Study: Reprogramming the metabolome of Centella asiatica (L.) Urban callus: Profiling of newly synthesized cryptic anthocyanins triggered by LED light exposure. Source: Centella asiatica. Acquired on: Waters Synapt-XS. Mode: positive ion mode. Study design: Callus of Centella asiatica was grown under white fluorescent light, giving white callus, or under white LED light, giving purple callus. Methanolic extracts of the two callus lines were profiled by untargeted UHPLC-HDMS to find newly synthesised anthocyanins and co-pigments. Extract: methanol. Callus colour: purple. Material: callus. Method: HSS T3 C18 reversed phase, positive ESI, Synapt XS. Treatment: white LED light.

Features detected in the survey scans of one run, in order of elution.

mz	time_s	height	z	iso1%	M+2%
362.226	106	3.0e2	-	-	-
332.210	106	3.2e2	-	-	-
436.216	106	2.4e2	-	-	-
370.236	106	2.3e2	-	-	-
214.090	107	3.6e2	-	-	-
254.184	107	2.3e2	-	-	-
132.114	107	2.6e2	-	-	-
476.259	107	2.3e2	-	-	-
319.177	108	4.9e2	-	-	-
319.180	108	4.7e2	-	-	-
524.249	108	2.8e2	-	-	-
227.171	108	2.8e2	-	-	-
242.180	108	2.1e2	-	-	-
415.109	108	2.0e2	-	-	-
370.243	109	2.6e2	-	-	-
228.097	109	3.5e2	-	-	-
363.202	109	2.0e2	-	-	-
363.220	109	2.8e2	-	-	-
276.124	109	2.2e2	-	-	-
470.157	109	3.6e2	-	-	-
332.204	109	2.2e2	-	-	-
242.184	110	2.2e2	-	-	-
224.148	110	2.8e2	-	-	-
246.167	110	4.3e2	-	-	-
247.083	110	3.6e2	-	-	-
212.120	111	2.3e2	-	-	-
171.166	111	2.1e2	-	-	-
362.120	111	3.1e2	-	-	-
175.137	111	2.3e2	-	-	-
280.124	111	3.2e2	-	-	-
280.117	112	2.5e2	-	-	-
242.180	112	2.5e2	-	-	-
280.085	112	2.7e2	-	-	-
352.107	112	2.4e2	-	-	-
361.182	112	2.1e2	-	-	-
315.155	112	3.9e2	-	-	-
201.106	112	2.3e2	-	-	-
209.149	112	2.9e2	-	-	-
175.133	112	2.5e2	-	-	-
354.318	112	2.2e2	-	-	-
207.066	113	2.2e2	-	-	-
258.146	113	5.0e2	-	-	-
246.168	114	4.9e2	-	-	-
220.101	114	2.7e2	-	-	-
233.135	114	2.5e2	-	-	-
298.142	114	2.1e2	-	-	-
362.117	114	4.3e2	-	-	-
280.124	115	2.2e2	-	-	-
413.215	116	2.1e2	-	-	-
205.082	116	3.4e2	-	-	-
381.114	116	5.4e2	-	-	-
284.128	116	3.0e2	-	-	-
476.267	117	2.9e2	-	-	-
227.177	117	4.3e2	-	-	-
332.211	117	4.1e2	-	-	-
224.151	119	2.7e2	-	-	-
269.131	119	4.6e2	-	-	-
310.124	119	4.2e2	-	-	-
270.180	119	2.2e2	-	-	-
195.094	120	2.2e2	-	-	-
360.179	120	2.1e2	-	-	-
196.115	120	4.1e2	-	-	-
234.118	120	2.4e2	-	-	-
254.185	120	2.3e2	-	-	-
284.124	121	2.8e2	-	-	-
270.183	122	2.6e2	-	-	-
158.975	122	2.4e2	-	-	-
279.183	122	2.1e2	-	-	-
175.134	122	2.0e2	-	-	-
214.092	123	2.7e2	-	-	-
237.109	123	5.3e2	-	-	-
426.205	123	3.1e2	-	-	-
270.180	124	3.4e2	-	-	-
426.200	125	2.7e2	-	-	-
393.224	127	3.5e2	-	-	-
354.313	127	2.2e2	-	-	-
365.136	127	2.3e2	-	-	-
233.136	127	3.8e2	-	-	-
224.150	127	2.6e2	-	-	-
189.141	128	2.4e2	-	-	-
280.121	129	3.0e2	-	-	-
322.143	129	2.4e2	-	-	-
265.119	129	2.2e2	-	-	-
294.178	129	2.9e2	-	-	-
360.184	130	3.7e2	-	-	-
280.087	130	2.5e2	-	-	-
316.155	130	2.1e2	-	-	-
251.130	130	2.0e2	-	-	-
233.132	130	3.8e2	-	-	-
315.155	130	5.6e2	-	-	-
352.114	131	2.6e2	-	-	-
224.150	131	2.4e2	-	-	-
221.112	131	4.9e2	-	-	-
360.180	132	2.9e2	-	-	-
203.101	132	2.0e2	-	-	-
195.128	132	2.9e2	-	-	-
194.148	132	2.6e2	-	-	-
375.150	133	3.7e2	-	-	-
213.126	133	2.7e2	-	-	-
184.076	133	4.3e2	-	-	-
360.189	134	2.7e2	-	-	-
280.120	135	2.7e2	-	-	-
184.078	135	5.4e2	-	-	-
194.146	135	5.4e2	-	-	-
255.122	135	2.8e2	-	-	-
234.113	135	2.8e2	-	-	-
256.189	135	2.2e2	-	-	-
213.127	136	2.5e2	-	-	-
280.125	136	2.3e2	-	-	-
360.187	136	2.2e2	-	-	-
195.132	136	4.2e2	-	-	-
182.100	137	2.3e2	-	-	-
166.103	138	2.3e2	-	-	-
294.181	138	6.2e2	-	-	-
280.126	138	2.2e2	-	-	-
158.972	138	2.2e2	-	-	-
158.976	138	2.6e2	-	-	-
422.253	139	6.4e2	1	26	-
360.182	139	2.5e2	-	-	-
294.184	139	5.6e2	-	-	-
255.122	139	3.2e2	-	-	-
276.168	139	2.0e2	-	-	-
279.183	140	2.1e2	-	-	-
261.043	141	3.9e2	-	-	-
432.236	141	2.1e2	-	-	-
259.002	141	2.5e2	-	-	-
315.147	142	6.7e2	-	-	-
190.123	142	2.5e2	-	-	-
202.047	143	2.0e2	-	-	-
298.139	143	4.4e2	-	-	-
472.194	143	3.4e2	-	-	-
194.138	143	2.0e2	-	-	-
362.187	143	2.1e2	-	-	-
189.139	144	2.8e2	-	-	-
198.090	144	2.0e2	-	-	-
153.117	144	2.6e2	-	-	-
261.043	144	5.2e2	-	-	-
360.184	144	2.5e2	-	-	-
472.189	145	2.2e2	-	-	-
354.316	145	2.2e2	-	-	-
472.205	145	2.2e2	-	-	-
279.183	145	2.2e2	-	-	-
228.190	145	2.9e2	-	-	-
259.001	145	2.1e2	-	-	-
258.164	147	5.8e2	-	-	-
166.104	147	2.6e2	-	-	-
196.115	147	2.8e2	-	-	-
200.647	147	2.3e2	-	-	-
360.187	147	2.4e2	-	-	-
200.649	147	2.9e2	-	-	-
301.165	149	4.0e2	-	-	-
400.296	149	2.0e2	-	-	-
224.148	149	3.0e2	-	-	-
208.084	150	2.4e2	-	-	-
286.121	150	3.0e2	-	-	-
200.006	150	2.0e2	-	-	-
310.082	150	2.0e2	-	-	-
171.165	150	2.8e2	-	-	-
224.146	150	2.4e2	-	-	-
187.136	150	2.1e2	-	-	-
375.143	151	4.7e2	1	31	-
194.136	151	2.5e2	-	-	-
228.192	151	6.9e2	-	-	-
204.105	152	3.5e2	-	-	-
322.140	152	2.8e2	-	-	-
250.153	153	2.4e2	-	-	-
400.183	153	3.5e2	-	-	-
280.123	154	3.3e2	-	-	-
310.088	154	2.4e2	-	-	-
166.107	154	2.9e2	-	-	-
187.145	154	2.0e2	-	-	-
158.017	154	2.5e2	-	-	-
277.111	155	2.7e2	-	-	-
374.150	155	2.0e2	-	-	-
158.977	156	2.7e2	-	-	-
224.149	156	3.8e2	-	-	-
200.007	156	2.4e2	-	-	-
310.085	156	2.8e2	-	-	-
291.105	156	2.6e2	-	-	-
182.098	156	6.8e2	-	-	-
233.136	156	2.4e2	-	-	-
310.125	157	2.0e2	-	-	-
227.069	157	2.4e2	-	-	-
192.086	157	3.1e2	-	-	-
253.152	157	6.8e2	-	-	-
310.118	157	2.2e2	-	-	-
226.141	158	5.5e2	-	-	-
214.139	158	3.7e2	-	-	-
158.975	158	3.6e2	-	-	-
202.126	158	3.7e2	-	-	-
383.182	159	3.2e2	-	-	-
237.158	159	4.4e2	-	-	-
194.146	160	7.0e2	-	-	-
237.153	160	3.8e2	-	-	-
286.099	160	6.6e2	-	-	-
228.190	160	2.1e2	-	-	-
538.174	160	2.1e2	-	-	-
372.181	160	2.4e2	-	-	-
403.217	160	2.0e2	-	-	-
185.108	161	4.1e2	-	-	-
247.142	161	4.0e2	-	-	-
337.141	161	4.0e2	-	-	-
297.136	161	2.9e2	-	-	-
389.237	161	2.7e2	-	-	-
177.121	161	2.6e2	-	-	-
295.124	161	2.5e2	-	-	-
298.149	161	2.2e2	-	-	-
348.186	161	2.1e2	-	-	-
340.191	161	2.0e2	-	-	-
333.088	161	5.0e2	-	-	-
209.113	161	4.6e2	-	-	-
611.235	161	3.8e2	-	-	-
380.219	161	3.3e2	-	-	-
419.233	161	3.2e2	-	-	-
423.234	161	2.6e2	-	-	-
364.185	161	2.6e2	-	-	-
407.224	161	2.4e2	-	-	-
364.201	161	2.0e2	-	-	-
295.200	161	2.0e2	-	-	-
203.158	161	3.0e2	-	-	-
310.088	162	2.9e2	-	-	-
252.094	163	4.7e2	-	-	-
280.120	164	3.1e2	-	-	-
253.151	165	3.0e2	-	-	-
201.026	165	2.1e2	-	-	-
275.136	165	6.3e2	-	-	-
266.146	165	2.8e2	-	-	-
280.125	165	2.7e2	-	-	-
270.179	166	5.0e2	-	-	-
279.183	166	2.1e2	-	-	-
310.082	166	2.3e2	-	-	-
224.097	167	3.4e2	-	-	-
280.121	167	3.0e2	-	-	-
187.145	167	2.0e2	-	-	-
194.134	168	2.3e2	-	-	-
312.153	168	2.2e2	-	-	-
266.148	168	2.8e2	-	-	-
183.002	169	3.4e2	-	-	-
266.150	170	3.0e2	-	-	-
195.132	177	4.2e2	-	-	-
183.003	177	3.1e2	-	-	-
371.272	178	4.5e2	1	30	-
158.975	178	2.2e2	-	-	-
247.153	179	2.6e2	-	-	-
247.150	179	3.4e2	-	-	-
171.165	181	3.1e2	-	-	-
252.092	181	2.2e2	-	-	-
371.276	181	2.1e2	-	-	-
312.153	182	3.2e2	-	-	-
252.095	183	2.3e2	-	-	-
312.158	183	5.8e2	-	-	-
280.123	183	2.9e2	-	-	-
224.148	184	3.4e2	-	-	-
317.115	184	2.4e2	-	-	-
247.144	185	2.3e2	-	-	-
158.017	186	3.3e2	-	-	-
255.186	186	3.4e2	-	-	-
280.120	188	3.3e2	-	-	-
255.195	188	2.2e2	-	-	-
183.005	188	2.1e2	-	-	-
200.005	189	2.2e2	-	-	-
158.019	190	2.3e2	-	-	-
200.010	190	2.4e2	-	-	-
158.017	190	3.5e2	-	-	-
158.976	191	3.7e2	-	-	-
228.072	191	2.8e2	-	-	-
183.002	191	2.1e2	-	-	-
281.175	191	4.7e2	-	-	-
224.146	191	2.4e2	-	-	-
500.228	192	2.2e2	-	-	-
226.140	194	2.2e2	-	-	-
207.133	194	3.5e2	-	-	-
500.220	195	2.6e2	1	29	-
460.222	195	2.6e2	-	-	-
171.164	195	2.5e2	-	-	-
508.248	195	2.2e2	-	-	-
149.073	196	6.5e2	-	-	-
281.174	196	2.2e2	-	-	-
418.247	196	4.9e2	-	-	-
508.236	197	2.0e2	-	-	-
460.224	197	2.6e2	-	-	-
121.094	197	2.5e2	-	-	-
418.242	198	3.0e2	-	-	-
470.214	198	2.1e2	-	-	-
200.006	198	2.1e2	-	-	-
418.172	200	4.7e2	-	-	-
280.119	200	2.5e2	-	-	-
224.150	200	2.3e2	-	-	-
200.004	202	2.1e2	-	-	-
298.138	202	2.1e2	-	-	-
280.123	202	3.1e2	-	-	-
183.004	203	2.1e2	-	-	-
245.119	203	3.2e2	-	-	-
202.126	203	3.1e2	-	-	-
171.166	203	2.2e2	-	-	-
423.232	204	2.4e2	-	-	-
202.126	206	2.6e2	-	-	-
149.070	207	2.8e2	-	-	-
465.224	207	2.1e2	-	-	-
149.074	207	2.9e2	-	-	-
194.134	207	2.1e2	-	-	-
282.145	210	2.8e2	-	-	-
194.138	210	2.1e2	-	-	-
171.165	211	2.7e2	-	-	-
158.015	213	2.9e2	-	-	-
200.007	213	2.8e2	-	-	-
254.181	213	2.3e2	-	-	-
224.149	213	3.4e2	-	-	-
158.976	214	3.7e2	-	-	-
254.185	214	2.4e2	-	-	-
171.166	215	2.3e2	-	-	-
280.121	215	3.2e2	-	-	-
280.119	217	2.7e2	-	-	-
322.218	217	2.3e2	-	-	-
200.008	217	3.0e2	-	-	-
158.018	217	3.5e2	-	-	-
322.163	217	3.3e2	-	-	-
322.158	219	5.6e2	-	-	-
200.005	219	2.6e2	-	-	-
280.124	219	2.7e2	-	-	-
311.153	220	5.2e2	-	-	-
280.121	221	4.0e2	-	-	-
183.002	221	2.2e2	-	-	-
354.312	222	2.2e2	-	-	-
187.146	222	2.0e2	-	-	-
200.007	223	3.5e2	-	-	-
224.149	223	3.2e2	-	-	-
194.136	224	2.1e2	-	-	-
472.192	225	5.6e2	-	-	-
243.103	225	2.5e2	-	-	-
194.135	227	2.3e2	-	-	-
200.008	228	2.3e2	-	-	-
158.018	229	3.6e2	-	-	-
171.165	229	3.0e2	-	-	-
401.275	230	4.1e2	1	33	-
227.121	231	3.3e2	-	-	-
224.152	231	2.5e2	-	-	-
279.183	231	2.3e2	-	-	-
158.978	232	2.6e2	-	-	-
606.287	234	4.8e2	-	-	-
322.218	234	2.4e2	-	-	-
442.178	235	2.4e2	-	-	-
606.279	235	6.3e2	-	-	-
460.229	235	3.9e2	-	-	-
613.233	235	2.5e2	-	-	-
358.148	235	2.3e2	-	-	-
322.213	235	2.6e2	-	-	-
314.162	236	2.6e2	-	-	-
279.184	236	2.2e2	-	-	-
308.167	236	2.2e2	-	-	-
224.147	236	3.0e2	-	-	-
403.216	236	2.3e2	-	-	-
266.112	236	2.2e2	-	-	-
613.248	236	2.1e2	-	-	-
627.202	236	2.1e2	-	-	-
190.125	237	2.6e2	-	-	-
472.192	237	2.4e2	-	-	-
380.224	238	6.0e2	1	25	-
200.008	238	3.9e2	-	-	-
340.190	238	3.3e2	-	-	-
463.237	238	2.3e2	-	-	-
627.221	238	2.2e2	-	-	-
314.158	238	2.6e2	-	-	-
308.165	238	2.6e2	-	-	-
314.163	239	3.1e2	-	-	-
280.122	239	3.6e2	-	-	-
200.011	239	2.6e2	-	-	-
170.115	239	5.4e2	-	-	-
627.197	240	2.0e2	-	-	-
245.118	240	2.1e2	-	-	-
340.190	241	2.3e2	-	-	-
380.217	241	5.9e2	-	-	-
460.222	241	2.6e2	-	-	-
318.114	241	2.8e2	-	-	-
158.974	242	3.4e2	-	-	-
316.114	242	2.0e2	-	-	-
613.252	242	2.2e2	-	-	-
158.976	243	3.7e2	-	-	-
200.006	243	3.2e2	-	-	-
187.143	243	2.6e2	-	-	-
183.001	243	2.5e2	-	-	-
194.134	243	2.2e2	-	-	-
183.004	244	2.9e2	-	-	-
224.149	244	2.4e2	-	-	-
200.005	245	2.3e2	-	-	-
318.120	245	2.8e2	-	-	-
280.120	246	3.1e2	-	-	-
356.193	247	2.4e2	-	-	-
613.251	247	2.6e2	-	-	-
627.217	248	3.0e2	-	-	-
340.195	248	3.6e2	-	-	-
266.112	248	3.5e2	-	-	-
613.238	248	2.9e2	-	-	-
200.010	249	2.0e2	-	-	-
627.194	250	2.1e2	-	-	-
608.262	250	2.0e2	1	28	-
358.144	250	2.9e2	-	-	-
334.619	250	2.3e2	-	-	-
256.153	251	2.0e2	-	-	-
608.723	251	3.5e2	-	-	-
